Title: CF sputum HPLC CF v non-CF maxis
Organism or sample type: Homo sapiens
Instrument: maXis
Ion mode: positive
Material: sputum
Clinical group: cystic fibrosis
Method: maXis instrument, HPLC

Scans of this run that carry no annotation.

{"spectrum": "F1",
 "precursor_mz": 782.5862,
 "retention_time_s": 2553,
 "peak_list": [[121.0981, 6], [146.9818, 60], [184.0737, 100], [203.1802, 6], [226.9553, 22], [242.9298, 7], [361.2760, 10], [362.9243, 18], [387.2903, 8], [390.3127, 7], [577.5113, 8], [599.4967, 25], [600.5040, 9], [601.5167, 7], [723.4927, 38], [724.4951, 21], [725.5051, 7], [749.5075, 8]]}

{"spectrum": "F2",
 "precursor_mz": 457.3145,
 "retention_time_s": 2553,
 "peak_list": [[101.0618, 5], [133.0903, 4], [141.1255, 6], [145.0777, 7], [146.0808, 4], [175.0132, 4], [189.0606, 4], [233.0524, 36], [234.0572, 6], [301.1867, 35], [302.1949, 5], [315.1599, 8], [345.1789, 100], [346.1823, 10], [347.1930, 5], [375.2640, 4], [416.2933, 4], [455.1913, 6]]}

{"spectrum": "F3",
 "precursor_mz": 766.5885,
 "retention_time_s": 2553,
 "peak_list": [[145.9978, 16], [146.9825, 33], [164.0095, 65], [184.0731, 83], [185.0776, 13], [217.1335, 9], [226.9524, 100], [270.9787, 11], [294.9366, 17], [341.3018, 10], [362.9249, 53], [430.9134, 28], [561.5226, 22], [583.4994, 10], [627.5291, 16], [707.4995, 47], [708.5070, 31], [724.4771, 10]]}

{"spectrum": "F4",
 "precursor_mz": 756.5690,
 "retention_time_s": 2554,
 "peak_list": [[146.9822, 60], [184.0733, 100], [204.1761, 6], [226.9498, 11], [308.3069, 5], [361.2753, 19], [362.2761, 7], [362.9295, 7], [392.2924, 7], [430.9276, 5], [441.2356, 5], [551.5100, 13], [573.4825, 23], [575.4899, 6], [612.5370, 5], [697.4739, 25], [698.4874, 15], [699.4773, 10]]}

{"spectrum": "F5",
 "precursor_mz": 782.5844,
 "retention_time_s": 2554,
 "peak_list": [[119.0879, 12], [146.9819, 96], [147.1183, 11], [184.0728, 100], [185.0762, 11], [206.0534, 13], [226.9525, 29], [361.2744, 14], [362.9255, 33], [389.3011, 11], [526.3394, 11], [577.5123, 16], [578.5316, 15], [599.5004, 51], [600.5018, 32], [723.4907, 51], [724.5004, 24], [725.4775, 11]]}

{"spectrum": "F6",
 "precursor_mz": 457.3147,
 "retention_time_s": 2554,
 "peak_list": [[145.0737, 13], [233.0545, 50], [301.1894, 32], [302.1925, 10], [316.1583, 5], [322.9999, 5], [345.1790, 100], [346.1808, 15], [347.1881, 5], [455.2795, 5], [455.3222, 4]]}

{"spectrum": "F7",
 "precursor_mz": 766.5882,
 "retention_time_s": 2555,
 "peak_list": [[120.9712, 10], [145.9991, 14], [146.9836, 39], [158.9649, 12], [164.0089, 43], [184.0725, 80], [185.0765, 15], [226.9509, 100], [279.2637, 11], [294.9365, 11], [362.9274, 55], [430.9116, 52], [431.9204, 10], [583.5038, 10], [584.5084, 10], [707.4995, 39], [708.4955, 28], [709.4982, 13]]}

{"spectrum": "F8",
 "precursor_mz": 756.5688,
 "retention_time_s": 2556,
 "peak_list": [[146.9822, 52], [184.0735, 100], [185.0809, 4], [226.9519, 6], [361.2752, 13], [362.2750, 8], [362.9254, 5], [430.9143, 4], [458.2992, 4], [500.3094, 5], [551.5004, 11], [552.5060, 5], [573.4875, 27], [574.4869, 6], [697.4812, 36], [698.4842, 15]]}

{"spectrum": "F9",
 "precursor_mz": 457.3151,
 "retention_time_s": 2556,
 "peak_list": [[145.0755, 14], [233.0530, 43], [234.0542, 8], [301.1897, 44], [302.1914, 16], [315.1553, 5], [345.1801, 100], [346.1793, 24], [347.1756, 7]]}

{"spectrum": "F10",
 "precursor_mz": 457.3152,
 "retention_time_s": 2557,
 "peak_list": [[145.0742, 11], [233.0534, 44], [234.0559, 7], [301.1895, 29], [302.1940, 12], [345.1796, 100], [346.1809, 25], [455.1949, 5]]}

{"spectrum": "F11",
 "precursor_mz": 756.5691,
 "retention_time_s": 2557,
 "peak_list": [[146.9829, 27], [147.9853, 5], [164.9938, 4], [184.0731, 100], [185.0741, 4], [226.9540, 6], [361.2715, 7], [362.2761, 6], [430.9142, 4], [441.2405, 4], [551.5031, 8], [573.4856, 13], [574.4910, 7], [575.4875, 4], [697.4749, 22], [698.4809, 14]]}

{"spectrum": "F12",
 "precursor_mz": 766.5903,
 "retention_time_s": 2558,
 "peak_list": [[120.9652, 21], [146.9837, 31], [164.0073, 76], [184.0742, 79], [185.0790, 14], [186.0768, 13], [226.9506, 100], [279.2587, 14], [294.9375, 34], [355.1559, 13], [362.9269, 55], [430.9129, 41], [457.3063, 17], [625.5236, 14], [626.5208, 13], [635.8618, 12], [707.4965, 42], [757.5601, 19]]}

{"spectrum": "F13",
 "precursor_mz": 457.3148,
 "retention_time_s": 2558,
 "peak_list": [[145.0746, 15], [146.0788, 6], [233.0536, 36], [301.1877, 21], [302.1905, 7], [345.1776, 100], [346.1818, 21], [455.1898, 6]]}

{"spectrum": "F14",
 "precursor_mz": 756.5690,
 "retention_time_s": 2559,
 "peak_list": [[146.9813, 60], [184.0735, 100], [226.9506, 10], [307.2971, 5], [361.2743, 16], [362.2774, 10], [362.9190, 6], [363.2834, 5], [392.2878, 11], [441.2383, 7], [496.3561, 5], [551.5027, 14], [573.4843, 26], [574.4912, 10], [697.4793, 37], [698.4785, 10], [699.4780, 5]]}

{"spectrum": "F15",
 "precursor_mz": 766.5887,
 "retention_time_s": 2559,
 "peak_list": [[146.9807, 34], [158.9629, 17], [164.0093, 40], [175.0316, 7], [184.0735, 38], [185.0810, 18], [197.1922, 6], [226.9516, 100], [279.2749, 11], [294.9372, 17], [362.9263, 58], [430.9146, 32], [627.5400, 9], [707.4982, 30], [708.4941, 12], [709.4930, 7], [723.4892, 9], [724.5103, 7]]}

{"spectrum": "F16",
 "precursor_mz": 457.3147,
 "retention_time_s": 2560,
 "peak_list": [[145.0725, 13], [233.0530, 73], [234.0575, 5], [301.1887, 36], [302.1884, 5], [345.1792, 100], [346.1794, 17], [455.1881, 10]]}

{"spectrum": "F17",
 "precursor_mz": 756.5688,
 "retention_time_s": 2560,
 "peak_list": [[146.9819, 58], [158.9631, 5], [184.0738, 100], [185.0792, 5], [226.9520, 10], [361.2758, 13], [362.2761, 7], [362.9265, 5], [363.2810, 5], [430.9141, 6], [551.5053, 16], [552.5005, 7], [573.4818, 27], [574.4866, 9], [575.4846, 5], [697.4800, 28], [698.4839, 16], [699.4864, 6]]}

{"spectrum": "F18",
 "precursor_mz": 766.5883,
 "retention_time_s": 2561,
 "peak_list": [[146.9819, 22], [158.9668, 11], [164.0084, 33], [184.0748, 63], [185.0770, 9], [226.9505, 100], [279.2713, 9], [294.9417, 7], [341.3087, 12], [352.8926, 8], [362.9262, 50], [430.9129, 29], [457.2964, 10], [605.5386, 9], [697.5026, 9], [707.5040, 26], [708.4860, 15], [727.4669, 8]]}

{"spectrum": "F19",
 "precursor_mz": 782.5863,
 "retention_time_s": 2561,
 "peak_list": [[119.0438, 6], [146.9824, 63], [171.1241, 6], [184.0738, 100], [226.9518, 24], [361.2743, 20], [362.9245, 8], [526.3371, 6], [577.5177, 13], [578.5281, 6], [592.3649, 6], [599.5028, 30], [600.5132, 24], [601.5158, 6], [723.4922, 35], [724.4971, 14], [725.5020, 6], [779.5620, 7]]}

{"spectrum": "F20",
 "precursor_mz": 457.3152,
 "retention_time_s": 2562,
 "peak_list": [[145.0737, 17], [188.0373, 4], [189.0612, 5], [233.0532, 37], [301.1882, 21], [302.1981, 8], [336.8810, 4], [345.1793, 100], [346.1805, 15], [455.1953, 7], [455.7635, 5]]}

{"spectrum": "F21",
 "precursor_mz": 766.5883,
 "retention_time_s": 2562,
 "peak_list": [[146.9804, 40], [158.9628, 11], [164.0093, 45], [184.0742, 57], [185.0740, 12], [226.9507, 100], [294.9435, 15], [362.9253, 44], [430.9147, 32], [561.5170, 11], [562.5264, 10], [627.5337, 17], [628.5362, 11], [707.4994, 29], [708.5079, 17], [709.4996, 15], [724.4861, 10], [756.5523, 17]]}

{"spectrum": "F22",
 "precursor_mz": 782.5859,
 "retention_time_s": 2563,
 "peak_list": [[146.9812, 80], [149.1339, 8], [158.9626, 9], [184.0729, 100], [185.0759, 8], [226.9528, 26], [361.2700, 24], [362.2725, 17], [389.2995, 11], [430.9119, 11], [577.5220, 8], [599.5056, 30], [600.5074, 17], [639.5757, 17], [721.5422, 15], [723.4925, 36], [724.4968, 25], [725.4918, 10]]}

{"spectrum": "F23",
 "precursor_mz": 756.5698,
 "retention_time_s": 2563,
 "peak_list": [[146.9819, 45], [184.0736, 100], [185.0764, 9], [226.9530, 8], [361.2729, 15], [362.2769, 12], [551.4990, 9], [573.4838, 19], [574.4933, 8], [697.4818, 18], [698.4790, 11], [699.4766, 4]]}

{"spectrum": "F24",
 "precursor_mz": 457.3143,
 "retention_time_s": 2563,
 "peak_list": [[130.0959, 4], [145.0745, 6], [185.0070, 5], [215.0439, 4], [233.0554, 27], [235.0588, 5], [301.1899, 28], [327.1580, 7], [345.1228, 4], [345.1789, 100], [345.2705, 5], [346.1821, 18], [455.1920, 12]]}

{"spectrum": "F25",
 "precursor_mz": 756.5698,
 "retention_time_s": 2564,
 "peak_list": [[125.0009, 5], [146.9823, 47], [184.0732, 100], [185.0756, 4], [203.1747, 4], [226.9475, 5], [361.2712, 14], [441.2362, 5], [551.4993, 5], [552.5130, 6], [573.4852, 16], [574.4830, 7], [697.4758, 28], [698.4807, 10], [699.4877, 8]]}

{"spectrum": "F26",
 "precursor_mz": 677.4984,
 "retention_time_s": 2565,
 "peak_list": [[158.9630, 30], [172.9834, 16], [184.0708, 37], [212.2049, 17], [226.9503, 100], [242.9315, 25], [261.1948, 20], [265.9621, 31], [266.9649, 17], [362.9171, 19], [363.9294, 16], [381.1446, 17], [404.9006, 32], [514.2134, 17], [577.5564, 17], [584.4073, 17], [601.3549, 18], [674.6312, 20]]}

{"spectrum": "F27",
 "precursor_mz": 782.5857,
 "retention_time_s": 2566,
 "peak_list": [[146.9818, 65], [158.9615, 8], [184.0734, 100], [226.9532, 26], [228.9646, 8], [361.2725, 13], [362.2740, 9], [377.2477, 13], [387.2914, 14], [498.9016, 14], [513.2139, 8], [514.2267, 13], [577.5247, 11], [578.5229, 13], [599.4969, 45], [600.5070, 17], [723.4919, 58], [724.5022, 25]]}

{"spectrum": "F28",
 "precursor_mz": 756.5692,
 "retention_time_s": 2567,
 "peak_list": [[146.9821, 66], [147.9835, 5], [184.0733, 100], [185.0753, 7], [226.9525, 9], [352.8908, 6], [361.2743, 9], [362.2788, 14], [393.3014, 5], [430.9110, 4], [551.5033, 11], [552.5065, 6], [573.4863, 22], [574.4905, 7], [575.4912, 7], [697.4752, 26], [698.4784, 19], [699.4825, 7]]}

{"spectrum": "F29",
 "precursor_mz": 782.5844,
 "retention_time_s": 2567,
 "peak_list": [[146.9817, 92], [158.9650, 10], [184.0728, 100], [226.9500, 20], [361.2732, 15], [362.9208, 13], [377.2356, 8], [387.2846, 8], [388.2839, 9], [418.3071, 8], [420.3214, 19], [577.5189, 11], [599.4994, 37], [600.5037, 18], [601.5098, 11], [723.4894, 29], [724.4948, 25], [780.5735, 8]]}

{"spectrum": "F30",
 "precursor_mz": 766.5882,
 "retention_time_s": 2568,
 "peak_list": [[120.9675, 15], [146.9813, 46], [158.9638, 38], [164.0078, 63], [184.0731, 92], [185.0777, 26], [226.9519, 100], [279.2733, 18], [280.2727, 12], [294.9370, 14], [362.9253, 42], [430.9131, 35], [627.5352, 17], [628.5383, 15], [707.4950, 62], [708.4980, 46], [723.4935, 13], [728.4756, 12]]}

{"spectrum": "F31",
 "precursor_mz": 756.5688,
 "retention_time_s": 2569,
 "peak_list": [[146.9811, 37], [184.0730, 100], [361.2712, 11], [362.2744, 6], [362.9274, 5], [501.3200, 6], [551.5004, 6], [573.4822, 18], [694.5391, 5], [697.4742, 23], [698.4780, 9]]}

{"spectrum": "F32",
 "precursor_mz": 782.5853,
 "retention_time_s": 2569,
 "peak_list": [[146.9817, 100], [184.0735, 71], [226.9518, 26], [361.2729, 12], [362.9218, 9], [377.2377, 10], [513.2139, 12], [577.5138, 12], [578.5463, 7], [599.4991, 31], [600.5023, 18], [601.5098, 6], [647.5651, 8], [721.5181, 7], [723.4940, 36], [724.5010, 20], [725.4985, 8], [756.5673, 6]]}

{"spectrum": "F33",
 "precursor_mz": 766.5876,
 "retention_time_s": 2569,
 "peak_list": [[146.9811, 71], [158.9627, 13], [164.0100, 35], [184.0743, 94], [185.0752, 15], [186.0765, 14], [226.9527, 100], [279.2651, 13], [294.9365, 16], [341.3032, 12], [362.9266, 40], [430.9133, 36], [561.5203, 16], [627.5314, 24], [697.4653, 10], [707.4978, 39], [708.5038, 27], [726.5071, 11]]}

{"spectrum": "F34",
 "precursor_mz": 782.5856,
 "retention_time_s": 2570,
 "peak_list": [[94.9009, 12], [146.9819, 94], [164.9895, 11], [184.0727, 100], [201.1703, 12], [203.1791, 11], [226.9515, 29], [294.9434, 11], [361.2772, 11], [362.9224, 13], [377.2430, 17], [449.1776, 15], [513.2139, 32], [514.2200, 11], [599.4966, 43], [600.5089, 15], [723.5000, 38], [724.5046, 19]]}

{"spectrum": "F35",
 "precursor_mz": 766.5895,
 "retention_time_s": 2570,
 "peak_list": [[146.9815, 50], [158.9626, 15], [164.0078, 26], [175.0369, 11], [184.0738, 91], [185.0743, 14], [226.9516, 100], [279.2675, 20], [294.9378, 32], [319.2675, 11], [341.3107, 12], [362.9251, 59], [363.9262, 12], [430.9142, 72], [584.4874, 11], [625.5189, 13], [707.5015, 39], [708.5070, 17]]}

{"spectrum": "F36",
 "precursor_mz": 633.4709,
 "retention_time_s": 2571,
 "peak_list": [[158.9644, 20], [226.9519, 100], [227.9546, 14], [228.9596, 4], [362.9258, 6], [430.9128, 5]]}

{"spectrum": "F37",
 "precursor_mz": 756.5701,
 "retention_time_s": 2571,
 "peak_list": [[146.9812, 51], [184.0733, 100], [226.9473, 6], [361.2745, 15], [362.2788, 4], [362.9236, 4], [442.2383, 4], [551.5032, 10], [573.4833, 19], [574.4938, 5], [697.4775, 21], [698.4723, 9]]}

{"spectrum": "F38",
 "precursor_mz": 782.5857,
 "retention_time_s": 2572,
 "peak_list": [[146.9823, 71], [184.0734, 100], [226.9499, 28], [361.2766, 16], [362.9254, 12], [377.2457, 13], [387.2913, 9], [388.2925, 8], [449.1998, 8], [498.9241, 8], [513.2157, 31], [577.5154, 14], [599.5027, 33], [600.5043, 19], [723.4933, 47], [724.4954, 15], [725.5157, 10], [726.5188, 8]]}

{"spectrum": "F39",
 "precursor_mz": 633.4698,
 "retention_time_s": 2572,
 "peak_list": [[158.9641, 26], [226.9514, 100], [227.9562, 7], [294.1537, 5], [294.9419, 8], [362.9308, 11], [430.9179, 8], [544.2922, 4], [631.1655, 8]]}

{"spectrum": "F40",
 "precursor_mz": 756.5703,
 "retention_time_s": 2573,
 "peak_list": [[146.9818, 49], [184.0733, 100], [226.9518, 9], [361.2770, 11], [551.5051, 7], [552.5109, 6], [573.4813, 23], [574.4904, 7], [697.4795, 21], [698.4789, 9]]}

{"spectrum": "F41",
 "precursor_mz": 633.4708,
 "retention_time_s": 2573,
 "peak_list": [[158.9648, 12], [226.9512, 100], [227.9504, 4], [294.9375, 4], [362.9249, 13], [631.1695, 6]]}

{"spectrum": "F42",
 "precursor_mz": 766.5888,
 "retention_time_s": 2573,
 "peak_list": [[145.9999, 13], [146.9806, 50], [158.9661, 13], [164.0089, 58], [184.0740, 100], [185.0764, 18], [186.0799, 11], [226.9503, 72], [279.2672, 11], [294.9399, 20], [341.3083, 12], [362.9285, 56], [430.9126, 33], [562.5316, 12], [627.5346, 11], [707.5000, 61], [708.4995, 33], [723.4927, 15]]}

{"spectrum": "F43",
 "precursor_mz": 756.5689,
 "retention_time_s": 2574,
 "peak_list": [[146.9816, 49], [184.0737, 100], [185.0758, 5], [226.9525, 6], [361.2796, 15], [362.2786, 9], [551.5074, 10], [573.4827, 24], [574.4854, 9], [697.4791, 25], [698.4760, 14]]}

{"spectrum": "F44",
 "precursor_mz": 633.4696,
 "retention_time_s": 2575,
 "peak_list": [[158.9664, 16], [226.9520, 100], [227.9551, 6], [294.9401, 5], [362.9266, 16], [505.3842, 4]]}

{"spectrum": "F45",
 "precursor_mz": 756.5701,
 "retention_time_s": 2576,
 "peak_list": [[146.9825, 73], [184.0741, 100], [185.0764, 10], [226.9503, 20], [307.2989, 5], [361.2721, 19], [362.2790, 10], [363.2759, 5], [364.2883, 5], [478.3278, 8], [551.5018, 14], [552.5062, 7], [573.4868, 27], [574.4896, 13], [575.4827, 7], [697.4718, 30], [698.4828, 15], [699.4788, 10]]}

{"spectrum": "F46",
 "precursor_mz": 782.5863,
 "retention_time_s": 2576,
 "peak_list": [[146.9820, 70], [158.9594, 8], [184.0745, 100], [185.0786, 10], [226.9501, 21], [242.9305, 9], [361.2740, 12], [362.9301, 13], [378.2529, 9], [430.9192, 12], [467.2538, 9], [513.2199, 16], [526.3235, 9], [577.5200, 18], [599.4996, 32], [600.5012, 20], [723.4965, 46], [724.4897, 18]]}

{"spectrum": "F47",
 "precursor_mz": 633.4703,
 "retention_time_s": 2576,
 "peak_list": [[90.9740, 6], [158.9632, 23], [226.9524, 100], [227.0195, 4], [227.9562, 7], [228.9514, 4], [294.9417, 4], [362.9294, 9], [432.9210, 4], [631.1699, 8], [631.4336, 6]]}

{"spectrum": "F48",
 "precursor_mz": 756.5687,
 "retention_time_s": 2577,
 "peak_list": [[146.9812, 55], [184.0743, 100], [201.1675, 5], [226.9530, 14], [307.2955, 4], [361.2711, 12], [362.2803, 11], [363.2782, 5], [393.2955, 5], [500.3134, 4], [551.5026, 9], [552.5029, 5], [553.5089, 4], [573.4876, 20], [574.4887, 12], [575.4955, 5], [697.4774, 20], [698.4785, 7]]}

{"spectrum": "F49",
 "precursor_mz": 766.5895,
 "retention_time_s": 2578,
 "peak_list": [[146.9819, 51], [164.0062, 73], [184.0727, 100], [185.0805, 17], [186.0795, 12], [226.9506, 51], [294.9381, 14], [362.9271, 54], [430.9154, 67], [562.5181, 16], [583.5064, 13], [603.5413, 14], [627.5381, 19], [628.5348, 17], [707.4994, 44], [708.4973, 17], [709.5230, 11], [724.4838, 10]]}

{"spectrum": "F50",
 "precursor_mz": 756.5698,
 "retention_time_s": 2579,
 "peak_list": [[146.9821, 54], [184.0735, 100], [226.9502, 5], [361.2769, 15], [362.2758, 9], [393.2986, 4], [441.2351, 5], [479.3271, 4], [551.5028, 11], [552.5031, 6], [573.4857, 16], [574.4869, 8], [697.4741, 20], [698.4819, 6], [699.4874, 4]]}

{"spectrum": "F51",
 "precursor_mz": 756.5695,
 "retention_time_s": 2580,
 "peak_list": [[146.9814, 68], [184.0733, 100], [185.0786, 5], [361.2779, 14], [362.2762, 7], [362.9295, 4], [377.2452, 5], [441.2413, 6], [551.5063, 15], [552.5023, 11], [573.4884, 28], [574.4910, 5], [575.4877, 4], [697.4745, 33], [698.4845, 16], [699.4853, 8]]}

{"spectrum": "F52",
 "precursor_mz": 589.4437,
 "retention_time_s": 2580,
 "peak_list": [[129.9871, 79], [201.1123, 61], [226.9522, 100], [306.1151, 79], [313.2753, 75], [316.1796, 86], [319.2236, 75], [322.0538, 75], [384.1821, 68], [453.2245, 71], [521.2557, 64], [553.3651, 89], [556.4091, 68], [585.4500, 54], [587.5433, 57]]}

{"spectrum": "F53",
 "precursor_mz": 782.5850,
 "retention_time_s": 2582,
 "peak_list": [[146.9817, 84], [147.9851, 9], [164.9902, 10], [184.0748, 100], [226.9505, 19], [361.2703, 18], [362.2810, 11], [362.9273, 9], [377.2403, 14], [377.3194, 9], [445.2294, 9], [513.2193, 35], [577.5203, 12], [578.5247, 10], [599.5025, 28], [600.5037, 12], [723.4927, 42], [724.4929, 26]]}

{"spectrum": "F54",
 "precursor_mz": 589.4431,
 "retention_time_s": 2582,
 "peak_list": [[167.9856, 50], [181.0853, 45], [226.9520, 55], [305.2425, 45], [333.1653, 48], [387.3018, 55], [394.2976, 48], [433.3222, 50], [434.8838, 45], [515.4313, 50], [586.5673, 55], [587.4225, 100]]}

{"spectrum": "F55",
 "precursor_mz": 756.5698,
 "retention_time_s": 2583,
 "peak_list": [[121.1002, 6], [146.9813, 67], [164.9911, 5], [184.0733, 100], [185.0765, 6], [226.9530, 6], [361.2720, 16], [362.2821, 9], [362.9209, 4], [363.2798, 4], [377.2394, 4], [449.1814, 7], [551.5009, 13], [552.5073, 6], [573.4835, 25], [574.4859, 16], [697.4774, 45], [698.4810, 13]]}

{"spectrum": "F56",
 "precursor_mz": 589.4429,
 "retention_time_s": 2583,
 "peak_list": [[139.1132, 70], [201.1108, 78], [301.0642, 78], [310.2716, 74], [313.2714, 63], [314.2202, 70], [337.0739, 93], [393.2939, 59], [435.2277, 70], [466.7790, 78], [492.0729, 70], [525.2812, 70], [587.0966, 100], [587.4888, 74], [587.5478, 63]]}

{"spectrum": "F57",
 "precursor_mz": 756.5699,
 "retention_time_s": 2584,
 "peak_list": [[124.9989, 5], [146.9811, 65], [147.9850, 5], [184.0734, 100], [185.0740, 6], [203.1769, 7], [226.9508, 11], [239.2289, 5], [361.2729, 19], [362.2732, 10], [392.2858, 8], [393.2914, 5], [441.2350, 5], [551.5060, 11], [573.4838, 33], [574.4910, 7], [697.4813, 40], [698.4838, 22]]}

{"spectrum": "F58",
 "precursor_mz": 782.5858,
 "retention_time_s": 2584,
 "peak_list": [[146.9813, 100], [171.1188, 10], [184.0733, 67], [226.9533, 40], [361.2687, 15], [362.2769, 11], [377.2363, 34], [378.2457, 13], [449.1876, 12], [513.2170, 23], [577.5189, 12], [599.5029, 49], [600.4984, 16], [721.5105, 9], [723.4949, 29], [724.5004, 21], [725.4969, 16], [780.5734, 9]]}

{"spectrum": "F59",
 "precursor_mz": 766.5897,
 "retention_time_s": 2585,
 "peak_list": [[146.9826, 59], [164.0079, 80], [184.0726, 100], [185.0759, 15], [226.9516, 71], [279.2720, 15], [341.3120, 12], [362.9249, 51], [377.2506, 14], [430.9253, 21], [561.5212, 21], [627.5298, 21], [697.4887, 18], [707.4957, 54], [708.5024, 36], [709.5085, 14], [723.4865, 23], [724.5137, 14]]}

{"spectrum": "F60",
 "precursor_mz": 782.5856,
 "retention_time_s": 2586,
 "peak_list": [[146.9819, 90], [158.9653, 11], [184.0743, 100], [226.9516, 27], [266.1761, 12], [361.2755, 28], [377.2453, 15], [388.2868, 15], [389.3093, 12], [430.9183, 19], [513.2146, 41], [577.5140, 20], [578.5228, 19], [599.5007, 44], [600.5093, 23], [723.4949, 67], [724.4953, 27], [756.5393, 12]]}

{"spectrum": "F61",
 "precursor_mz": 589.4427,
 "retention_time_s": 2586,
 "peak_list": [[135.0031, 37], [158.9609, 41], [182.9602, 35], [217.0221, 43], [226.9493, 100], [270.9851, 44], [314.2163, 35], [333.1617, 39], [347.2237, 37], [354.2420, 52], [377.2576, 35], [576.8525, 35], [587.3804, 31], [587.5517, 41]]}

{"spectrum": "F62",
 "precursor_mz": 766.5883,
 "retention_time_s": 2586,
 "peak_list": [[146.9829, 47], [158.9652, 16], [164.0094, 45], [165.0183, 17], [184.0735, 100], [185.0742, 17], [226.9508, 83], [362.9248, 29], [430.9117, 33], [498.9030, 23], [583.5055, 13], [627.5280, 20], [628.5441, 19], [707.4994, 49], [708.5005, 30], [709.5184, 15], [723.4980, 18], [756.5566, 14]]}

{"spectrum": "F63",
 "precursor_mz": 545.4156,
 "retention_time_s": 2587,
 "peak_list": [[135.0123, 79], [143.0902, 100], [193.1200, 100], [226.9535, 79], [271.0048, 88], [390.3322, 79], [406.2699, 88], [469.2783, 83], [481.2360, 92], [514.3216, 88], [543.3693, 79]]}

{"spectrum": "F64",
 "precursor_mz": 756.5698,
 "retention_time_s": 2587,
 "peak_list": [[125.0015, 5], [146.9812, 60], [164.9906, 5], [184.0737, 100], [203.1797, 7], [206.0558, 7], [226.9534, 5], [361.2699, 18], [362.2757, 12], [392.2990, 5], [393.2995, 7], [551.4987, 11], [573.4837, 33], [574.4836, 16], [612.5365, 5], [697.4805, 32], [698.4829, 39], [699.4865, 4]]}

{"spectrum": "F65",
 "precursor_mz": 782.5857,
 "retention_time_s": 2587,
 "peak_list": [[146.9819, 100], [158.9632, 13], [184.0751, 90], [226.9487, 17], [361.2758, 49], [362.2843, 16], [362.9261, 13], [389.3063, 12], [390.3064, 9], [526.3224, 10], [573.5027, 10], [577.5177, 30], [578.5630, 10], [599.5028, 30], [600.5033, 16], [723.4958, 52], [724.5079, 23], [725.4974, 10]]}

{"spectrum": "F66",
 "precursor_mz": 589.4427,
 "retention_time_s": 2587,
 "peak_list": [[114.0984, 45], [146.9808, 36], [158.9633, 64], [201.1194, 51], [226.9472, 100], [313.2731, 36], [315.1549, 38], [315.1832, 40], [343.2156, 36], [382.1931, 36], [417.2914, 36], [521.2565, 38], [587.7762, 36]]}

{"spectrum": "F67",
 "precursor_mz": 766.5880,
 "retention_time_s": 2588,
 "peak_list": [[120.9655, 14], [145.9966, 12], [146.9818, 64], [158.9655, 18], [164.0087, 56], [184.0747, 63], [185.0769, 20], [226.9513, 100], [279.2741, 19], [294.9394, 13], [362.9239, 30], [430.9157, 18], [562.5255, 12], [626.5327, 14], [627.5405, 19], [707.4918, 41], [708.4971, 23], [756.5340, 13]]}

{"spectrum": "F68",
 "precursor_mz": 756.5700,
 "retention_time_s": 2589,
 "peak_list": [[109.1022, 5], [146.9810, 67], [158.9620, 6], [184.0743, 100], [226.9517, 5], [265.9620, 7], [361.2745, 11], [362.2760, 12], [362.9232, 6], [441.2349, 4], [551.4954, 14], [573.4859, 15], [574.4812, 15], [612.5496, 5], [697.4812, 35], [698.4800, 9], [699.4828, 6], [700.4990, 6]]}

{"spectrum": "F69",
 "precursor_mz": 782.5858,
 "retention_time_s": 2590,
 "peak_list": [[146.9813, 60], [184.0729, 100], [226.9521, 26], [242.9287, 10], [294.9391, 10], [361.2720, 31], [362.9323, 9], [387.2917, 12], [388.2936, 11], [392.2839, 11], [430.9053, 8], [577.5197, 13], [599.5022, 59], [600.4924, 14], [601.5166, 8], [723.4940, 44], [724.4971, 28], [725.4989, 18]]}

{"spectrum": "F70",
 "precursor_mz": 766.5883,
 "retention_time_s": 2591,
 "peak_list": [[120.9672, 12], [146.9827, 31], [164.0081, 56], [184.0737, 100], [226.9512, 86], [279.2608, 12], [294.9369, 33], [362.9276, 71], [430.9164, 36], [498.9023, 17], [561.5226, 15], [625.5133, 15], [627.5370, 20], [697.4778, 10], [707.5106, 42], [708.5009, 19], [709.4966, 14], [710.4918, 11]]}

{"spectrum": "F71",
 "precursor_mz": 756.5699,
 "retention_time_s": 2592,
 "peak_list": [[146.9824, 52], [163.0222, 4], [164.9893, 5], [184.0730, 100], [185.0753, 6], [226.9538, 16], [361.2736, 13], [362.2733, 7], [363.2764, 8], [392.2931, 6], [430.9028, 6], [478.3287, 8], [551.5036, 20], [552.4998, 5], [573.4849, 33], [574.4865, 8], [697.4791, 26], [698.4787, 15]]}

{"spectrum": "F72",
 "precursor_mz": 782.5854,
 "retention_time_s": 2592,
 "peak_list": [[146.9832, 95], [147.9828, 11], [164.9954, 11], [184.0740, 100], [226.9502, 29], [315.1764, 9], [361.2777, 57], [362.2800, 12], [362.9287, 17], [363.2937, 10], [387.2892, 23], [390.3127, 14], [430.9112, 15], [579.5172, 11], [599.5018, 42], [647.5604, 10], [723.4924, 39], [724.4923, 13]]}

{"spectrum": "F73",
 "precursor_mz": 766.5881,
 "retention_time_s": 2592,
 "peak_list": [[146.9819, 31], [158.9635, 26], [164.0084, 44], [184.0714, 86], [185.0780, 19], [226.9520, 100], [265.9686, 11], [279.2834, 10], [294.9369, 29], [362.9248, 54], [430.9161, 29], [498.9001, 13], [562.5278, 11], [707.4965, 45], [708.5076, 27], [709.5153, 16], [725.5439, 11], [766.5768, 40]]}

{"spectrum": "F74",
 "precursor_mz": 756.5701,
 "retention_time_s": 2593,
 "peak_list": [[146.9813, 49], [184.0735, 100], [185.0773, 4], [226.9532, 5], [361.2769, 10], [362.2757, 4], [393.3044, 5], [441.2370, 6], [551.5053, 10], [573.4864, 18], [574.4917, 10], [575.4871, 4], [697.4766, 22], [698.4814, 11], [699.4862, 5]]}
